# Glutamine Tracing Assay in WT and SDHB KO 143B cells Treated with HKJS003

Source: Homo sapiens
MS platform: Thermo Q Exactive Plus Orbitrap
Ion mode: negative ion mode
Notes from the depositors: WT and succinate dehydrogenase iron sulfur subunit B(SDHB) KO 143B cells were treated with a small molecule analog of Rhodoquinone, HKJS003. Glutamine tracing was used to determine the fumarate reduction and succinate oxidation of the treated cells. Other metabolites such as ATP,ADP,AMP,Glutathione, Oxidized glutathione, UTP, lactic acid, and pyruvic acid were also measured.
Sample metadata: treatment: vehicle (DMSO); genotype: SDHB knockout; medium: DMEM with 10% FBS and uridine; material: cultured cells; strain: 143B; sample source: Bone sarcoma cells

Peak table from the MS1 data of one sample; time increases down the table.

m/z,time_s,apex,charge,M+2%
73.016,237,6.1e4,-,-
106.043,237,5.2e4,-,-
117.020,238,1.5e5,-,-
135.944,238,1.0e5,-,-
106.036,238,6.3e4,-,-
180.989,239,5.9e4,-,-
151.039,239,5.6e4,-,-
179.034,241,5.9e4,-,-
144.110,242,5.9e4,-,-
117.020,244,1.5e5,-,-
252.088,244,1.5e5,-,-
155.035,244,1.3e5,-,-
199.062,244,9.9e4,-,-
115.029,244,8.7e4,-,-
143.035,244,8.5e4,-,-
132.039,244,7.7e4,-,-
122.071,244,7.1e4,-,-
118.003,244,7.1e4,-,-
147.055,244,6.7e4,-,-
172.051,244,6.6e4,-,-
212.057,244,6.4e4,-,-
189.041,244,6.1e4,-,-
203.057,245,9.3e4,-,-
193.072,245,8.2e4,-,-
135.038,245,7.4e4,-,-
149.035,245,7.0e4,-,-
170.046,245,6.6e4,-,-
94.040,245,6.6e4,-,-
146.046,245,6.4e4,-,-
187.081,245,6.2e4,-,-
106.048,245,6.1e4,-,-
154.061,245,6.1e4,-,-
180.077,245,6.0e4,-,-
192.033,247,2.6e5,1,-
162.022,247,1.2e5,-,-
151.011,247,8.2e4,-,-
79.029,247,6.4e4,-,-
206.046,247,5.6e4,-,-
106.044,248,7.5e4,-,-
172.994,248,6.8e4,-,-
119.043,248,6.4e4,-,-
121.059,248,6.2e4,-,-
120.032,248,5.1e4,-,-
155.070,253,5.7e4,-,-
228.931,253,8.0e4,-,-
103.039,254,1.4e5,-,-
162.959,254,1.3e5,-,-
289.102,254,6.9e4,-,-
159.102,256,5.1e4,-,-
137.966,257,6.0e4,-,-
236.060,257,7.9e4,-,-
154.946,258,6.3e4,-,-
132.011,261,1.6e5,-,-
277.018,264,1.8e5,1,-
110.974,264,1.3e5,-,-
117.020,264,1.1e5,-,-
221.104,264,1.0e5,-,-
189.041,264,7.2e4,-,-
106.043,264,6.9e4,-,-
199.097,264,5.7e4,-,-
240.100,264,5.3e4,-,-
218.087,266,7.8e4,-,-
131.070,267,6.5e4,-,-
200.173,267,6.3e4,-,-
173.117,267,5.5e4,-,-
99.044,269,8.8e4,-,-
558.311,269,6.3e4,-,-
213.149,269,6.1e4,-,-
139.014,269,5.1e4,-,-
117.019,270,2.5e5,-,-
138.030,270,2.0e5,-,-
219.100,270,1.5e5,-,-
97.003,270,9.4e4,-,-
254.080,270,8.8e4,-,-
189.041,270,8.4e4,-,-
95.060,270,7.6e4,-,-
231.088,270,5.2e4,-,-
177.077,271,4.3e5,-,-
173.046,271,4.2e5,-,-
160.051,271,4.0e5,-,-
146.035,271,4.0e5,-,-
119.024,271,3.6e5,-,-
158.046,271,3.5e5,-,-
210.078,271,3.4e5,-,-
161.046,271,3.2e5,-,-
116.024,271,3.1e5,-,-
123.019,271,2.8e5,-,-
212.094,271,2.7e5,-,-
164.046,271,2.7e5,-,-
191.057,271,2.4e5,-,-
196.062,271,2.3e5,-,-
89.013,271,2.3e5,-,-
120.019,271,2.3e5,-,-
135.030,271,2.2e5,-,-
203.093,271,2.2e5,-,-
155.035,271,2.2e5,-,-
156.056,271,2.2e5,-,-
174.078,271,1.9e5,-,-
230.104,271,1.9e5,-,-
182.046,271,1.9e5,-,-
142.040,271,1.8e5,-,-
204.088,271,1.8e5,-,-
159.030,271,1.8e5,-,-
147.030,271,1.8e5,-,-
211.073,271,1.8e5,-,-
110.043,271,1.7e5,-,-
169.051,271,1.7e5,-,-
148.062,271,1.6e5,-,-
199.073,271,1.6e5,-,-
143.035,271,1.6e5,-,-
162.030,271,1.5e5,-,-
203.057,271,1.5e5,-,-
199.062,271,1.5e5,-,-
205.073,271,1.5e5,-,-
176.082,271,1.4e5,-,-
226.073,271,1.4e5,-,-
135.019,271,1.3e5,-,-
172.051,271,1.3e5,-,-
193.072,271,1.2e5,-,-
177.041,271,1.2e5,-,-
213.078,271,1.2e5,-,-
530.280,271,1.2e5,1,-
212.057,271,1.1e5,-,-
117.045,271,1.1e5,-,-
170.046,271,1.1e5,-,-
144.029,271,1.1e5,-,-
108.044,271,1.0e5,-,-
149.035,271,1.0e5,-,-
187.073,271,1.0e5,-,-
137.046,271,1.0e5,-,-
115.029,271,9.9e4,-,-
544.295,271,9.6e4,1,-
215.094,271,9.5e4,-,-
207.088,271,9.4e4,-,-
321.081,271,9.4e4,-,-
126.019,271,9.2e4,-,-
215.068,271,9.1e4,-,-
144.019,271,8.7e4,-,-
146.046,271,8.6e4,-,-
125.071,271,8.5e4,-,-
108.032,271,8.3e4,-,-
103.998,271,8.1e4,-,-
192.077,271,8.0e4,-,-
84.027,271,7.9e4,-,-
135.011,271,7.9e4,-,-
119.035,271,7.7e4,-,-
141.029,271,7.7e4,-,-
123.030,271,7.2e4,-,-
137.071,271,7.2e4,-,-
226.109,271,7.2e4,-,-
238.084,271,6.9e4,-,-
296.127,271,6.4e4,-,-
271.095,271,6.4e4,-,-
168.040,271,6.3e4,-,-
231.100,271,6.3e4,-,-
149.082,271,6.2e4,-,-
244.120,271,5.8e4,-,-
258.100,271,5.4e4,-,-
121.003,271,5.2e4,-,-
227.093,271,5.1e4,-,-
259.095,271,5.1e4,-,-
459.196,272,3.7e5,1,-
445.200,272,1.7e5,1,-
244.100,272,1.0e5,1,79
400.054,272,8.4e4,-,-
278.041,272,5.6e4,-,-
429.191,272,5.2e4,-,-
444.204,272,5.1e4,-,-
303.081,273,3.8e5,-,-
322.077,273,3.6e5,-,-
318.029,273,2.6e5,-,-
155.045,273,5.8e4,-,-
256.059,273,8.3e4,-,-
94.003,274,2.5e5,-,-
117.019,274,1.7e5,-,-
76.987,274,1.4e5,-,-
218.081,274,7.3e4,-,-
109.003,274,7.2e4,-,-
126.055,274,7.1e4,-,-
173.117,274,5.9e4,-,-
168.049,274,5.5e4,-,-
302.060,274,5.3e4,-,-
72.992,274,5.2e4,-,-
150.030,276,2.4e5,-,-
180.077,276,9.2e4,-,-
481.178,276,8.8e4,1,-
197.082,276,8.6e4,-,-
190.061,276,8.0e4,-,-
180.041,276,7.7e4,-,-
222.078,276,7.3e4,-,-
141.066,276,7.0e4,-,-
188.082,276,6.5e4,-,-
241.121,276,5.8e4,-,-
199.098,276,5.4e4,-,-
129.045,276,5.3e4,-,-
239.068,276,5.3e4,-,-
140.071,276,5.2e4,-,-
309.113,276,5.1e4,-,-
234.099,276,5.0e4,-,-
187.081,276,5.0e4,-,-
218.092,277,2.3e5,-,-
262.067,277,2.2e5,-,-
228.126,277,1.5e5,-,-
168.066,277,1.4e5,-,-
82.953,277,1.2e5,-,-
229.134,277,8.6e4,-,-
150.001,277,5.6e4,-,-
144.110,279,6.7e4,-,-
169.123,279,5.3e4,-,-
392.069,279,7.0e4,1,-
117.020,280,1.4e5,-,-
217.073,280,5.5e4,-,-
116.079,280,5.3e4,-,-
125.071,280,5.2e4,-,-
185.111,280,5.1e4,-,-
308.116,282,9.7e4,-,-
196.072,282,9.2e4,-,-
199.133,282,6.8e4,-,-
151.070,282,6.1e4,-,-
131.083,282,5.8e4,-,-
219.175,282,5.7e4,-,-
190.036,283,7.4e4,-,-
96.044,283,6.5e4,-,-
213.149,283,5.9e4,-,-
162.959,284,8.8e4,-,-
109.003,284,8.7e4,-,-
130.050,286,4.3e5,-,-
166.017,286,3.1e5,-,-
148.006,286,9.0e4,-,-
405.165,286,5.8e4,-,-
184.960,286,5.3e4,-,-
131.047,287,1.1e5,-,-
206.163,287,7.6e4,-,-
235.072,289,1.1e5,-,-
164.063,289,8.9e4,-,-
79.029,289,8.3e4,-,-
178.902,289,5.9e4,-,-
76.003,290,3.5e5,-,-
138.066,290,3.5e5,-,-
133.991,290,3.1e5,-,-
184.062,290,3.1e5,-,-
135.055,290,2.5e5,-,-
161.082,290,2.3e5,-,-
174.066,290,2.0e5,-,-
117.020,290,1.9e5,-,-
164.082,290,1.9e5,-,-
162.078,290,1.6e5,-,-
176.046,290,1.4e5,-,-
188.093,290,1.3e5,-,-
185.046,290,1.2e5,-,-
100.998,290,9.7e4,-,-
201.089,290,9.7e4,-,-
425.121,290,9.6e4,1,-
106.036,290,8.5e4,-,-
218.068,290,7.6e4,-,-
187.081,290,7.2e4,-,-
109.003,290,6.7e4,-,-
139.014,290,5.5e4,-,-
93.045,290,5.3e4,-,-
216.088,292,3.9e5,-,-
225.089,292,3.1e5,-,-
185.082,292,3.0e5,-,-
214.073,292,3.0e5,-,-
110.024,292,2.8e5,-,-
228.089,292,2.2e5,-,-
237.089,292,2.0e5,-,-
180.066,292,1.8e5,-,-
239.105,292,1.6e5,-,-
164.065,292,1.6e5,-,-
243.100,292,1.5e5,-,-
241.084,292,1.3e5,-,-
177.041,292,1.3e5,-,-
227.104,292,1.2e5,-,-
242.105,292,1.2e5,1,-
255.100,292,1.2e5,-,-
229.084,292,1.1e5,-,-
153.030,292,1.1e5,-,-
223.073,292,1.1e5,-,-
154.061,292,9.9e4,-,-
164.058,292,9.9e4,-,-
232.084,292,9.8e4,-,-
257.116,292,9.8e4,-,-
230.068,292,9.3e4,-,-
244.084,292,9.1e4,-,-
240.090,292,9.1e4,-,-
267.100,292,9.0e4,-,-
251.105,292,8.9e4,-,-
269.116,292,8.7e4,-,-
253.084,292,8.7e4,-,-
282.111,292,8.7e4,-,-
266.116,292,8.7e4,-,-
187.073,292,8.5e4,-,-
141.030,292,8.2e4,-,-
106.043,292,7.9e4,-,-
217.073,292,7.8e4,-,-
189.041,292,7.6e4,-,-
238.085,292,7.4e4,-,-
227.068,292,7.1e4,-,-
264.100,292,7.1e4,-,-
119.043,292,6.6e4,-,-
240.100,292,6.5e4,-,-
249.089,292,6.5e4,-,-
220.084,292,6.5e4,-,-
212.057,292,6.4e4,-,-
278.116,292,6.3e4,-,-
294.111,292,6.0e4,-,-
149.071,292,5.9e4,-,-
252.090,292,5.9e4,-,-
273.111,292,5.8e4,-,-
124.014,292,5.7e4,-,-
180.033,292,5.5e4,-,-
268.095,292,5.4e4,-,-
245.116,292,5.4e4,-,-
234.099,292,5.4e4,-,-
168.041,292,5.3e4,-,-
222.062,292,5.3e4,-,-
231.088,292,5.2e4,-,-
244.120,292,5.1e4,-,-
241.121,292,5.1e4,-,-
258.100,292,5.1e4,-,-
555.239,293,3.3e5,-,-
569.255,293,3.0e5,1,-
146.045,293,2.4e5,-,-
583.270,293,1.7e5,-,-
541.223,293,1.3e5,-,-
430.123,293,1.2e5,1,-
434.142,293,8.3e4,1,-
144.066,293,8.2e4,-,-
134.894,293,6.8e4,-,-
140.034,293,6.7e4,-,-
178.017,293,6.1e4,-,-
425.014,293,5.4e4,-,-
281.018,293,5.1e4,-,-
244.059,293,5.4e4,-,-
391.126,293,5.2e4,-,-
136.990,294,2.8e5,-,-
165.068,294,1.3e5,-,-
152.034,294,8.6e4,-,-
289.068,294,7.2e4,-,-
117.928,294,6.4e4,-,-
307.062,296,3.7e5,1,-
200.056,296,2.2e5,-,-
351.133,296,2.2e5,-,-
204.064,296,1.8e5,-,-
487.132,296,1.4e5,1,-
556.242,296,1.1e5,-,-
338.037,296,1.0e5,-,-
584.274,296,5.5e4,1,-
265.044,296,2.8e5,-,-
245.067,297,9.0e4,-,-
452.106,297,6.5e4,1,-
326.125,297,5.9e4,-,-
99.044,297,5.4e4,-,-
142.050,299,8.6e4,-,-
200.173,299,6.6e4,-,-
310.029,299,6.1e4,-,-
101.034,299,5.5e4,-,-
305.037,300,8.6e4,-,-
352.136,300,5.7e4,-,-
124.039,302,7.0e4,-,-
245.078,302,6.0e4,-,-
222.044,302,5.1e4,-,-
249.049,303,1.7e5,-,-
117.020,303,1.6e5,-,-
218.068,303,7.6e4,-,-
122.071,303,7.5e4,-,-
212.057,303,6.9e4,-,-
189.041,303,6.5e4,-,-
131.043,303,6.0e4,-,-
115.029,304,1.1e5,-,-
201.089,304,8.0e4,-,-
135.038,304,6.9e4,-,-
207.088,304,6.8e4,-,-
215.093,304,6.8e4,-,-
178.902,304,6.5e4,-,-
96.044,304,6.2e4,-,-
215.068,304,6.1e4,-,-
150.001,304,5.1e4,-,-
238.085,304,5.1e4,-,-
137.986,306,7.1e4,-,-
104.024,307,1.3e5,-,-
140.071,307,6.1e4,-,-
94.992,307,5.5e4,-,-
91.039,309,2.5e5,-,-
97.003,309,7.6e4,-,-
292.140,309,7.5e4,-,-
187.081,309,5.3e4,-,-
160.061,310,3.9e5,-,-
92.033,310,3.2e5,-,-
71.012,310,1.8e5,-,-
199.133,310,7.4e4,-,-
126.019,310,7.2e4,-,-
180.989,310,5.9e4,-,-
126.055,310,5.9e4,-,-
162.959,312,2.1e5,-,-
122.966,312,9.5e4,-,-
72.992,312,9.1e4,-,-
106.048,312,8.3e4,-,-
145.086,312,7.2e4,-,-
160.070,312,6.9e4,-,-
